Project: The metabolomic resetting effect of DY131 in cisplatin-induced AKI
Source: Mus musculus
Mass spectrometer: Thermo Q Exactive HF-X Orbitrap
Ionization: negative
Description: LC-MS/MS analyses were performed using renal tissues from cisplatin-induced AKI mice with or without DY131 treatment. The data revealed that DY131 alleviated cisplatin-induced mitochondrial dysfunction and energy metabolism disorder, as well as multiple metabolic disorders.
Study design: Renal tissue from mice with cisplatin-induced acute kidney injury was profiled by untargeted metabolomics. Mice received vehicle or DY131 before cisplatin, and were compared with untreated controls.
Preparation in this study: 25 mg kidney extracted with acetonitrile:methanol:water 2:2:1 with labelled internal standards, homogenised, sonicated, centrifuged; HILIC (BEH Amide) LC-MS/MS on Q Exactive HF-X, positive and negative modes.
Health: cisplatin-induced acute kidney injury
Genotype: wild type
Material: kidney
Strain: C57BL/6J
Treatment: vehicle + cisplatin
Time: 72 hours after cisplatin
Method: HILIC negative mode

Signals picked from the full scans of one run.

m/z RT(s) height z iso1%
127.896 325 3.2e4 - -
163.024 325 3.1e4 - -
284.267 325 3.0e4 - -
314.064 325 2.8e4 - -
165.054 325 2.6e4 - -
341.083 326 8.5e4 - -
208.984 326 7.0e4 - -
137.023 326 4.1e4 - -
282.251 326 3.7e4 - -
93.033 326 2.7e4 - -
167.012 327 7.5e4 - -
177.039 327 6.9e4 - -
174.991 327 6.6e4 - -
196.001 327 6.5e4 - -
127.014 327 6.3e4 - -
309.170 327 4.9e4 - -
297.243 327 3.1e4 - -
132.867 327 2.7e4 - -
262.069 327 2.5e4 - -
162.055 327 2.4e4 - -
259.012 327 2.1e4 - -
105.959 327 1.6e4 - -
254.015 328 4.1e4 - -
154.036 328 1.9e4 - -
236.052 329 1.5e4 - -
146.965 330 2.2e5 - -
315.080 330 6.5e4 - -
288.061 330 3.7e4 - -
206.154 330 3.4e4 - -
190.036 330 2.8e4 - -
185.081 330 2.6e4 - -
160.910 330 2.4e4 - -
229.082 331 1.6e5 - -
199.968 331 1.1e5 - -
150.041 331 1.0e5 - -
129.055 331 7.6e4 - -
96.968 331 5.5e4 - -
237.091 331 4.8e4 - -
250.144 331 2.0e4 - -
75.007 332 1.3e5 - -
227.103 332 8.8e4 - -
287.052 332 8.6e4 - -
95.024 332 6.5e4 - -
85.003 332 9.5e4 - -
360.071 333 2.0e5 - -
109.051 333 1.0e5 - -
86.023 333 4.0e4 - -
214.048 334 1.1e5 - -
202.938 335 2.5e5 - -
204.935 335 1.0e5 - -
231.098 335 1.0e5 - -
132.945 336 1.2e5 - -
312.932 336 8.1e4 - -
842.830 337 2.9e5 - -
506.888 337 2.9e5 - -
588.833 337 2.8e5 - -
844.826 337 2.7e5 - -
786.785 337 2.4e5 - -
882.764 337 2.3e5 - -
688.808 337 2.2e5 - -
410.908 337 2.2e5 - -
143.969 337 1.7e5 - -
604.866 337 1.5e5 - -
884.760 337 1.4e5 - -
115.039 337 1.3e5 - -
508.886 337 1.2e5 - -
590.830 337 1.0e5 - -
314.980 338 6.6e4 - -
196.072 339 2.3e5 - -
392.879 339 1.6e5 - -
294.902 339 1.3e5 - -
490.857 339 8.6e4 - -
109.051 340 1.2e5 - -
218.006 341 5.4e4 - -
206.154 341 4.0e4 - -
280.236 341 2.9e4 - -
132.029 342 5.0e4 - -
350.869 342 3.3e4 - -
154.036 342 2.9e4 - -
282.251 342 2.9e4 - -
168.102 342 1.2e4 - -
216.098 342 1.6e5 - -
253.092 342 1.5e5 - -
175.983 342 6.5e4 - -
306.155 342 5.4e4 - -
133.013 342 5.3e4 - -
242.043 342 4.9e4 - -
125.034 342 4.3e4 - -
148.039 342 4.3e4 - -
221.066 342 3.3e4 - -
81.045 342 2.4e4 - -
269.212 342 2.1e4 - -
189.087 343 1.2e5 - -
276.091 343 7.7e4 - -
125.899 343 6.7e4 - -
199.968 343 6.2e4 - -
126.030 343 5.9e4 - -
167.012 343 4.0e4 - -
145.049 343 3.5e4 - -
100.003 343 3.2e4 - -
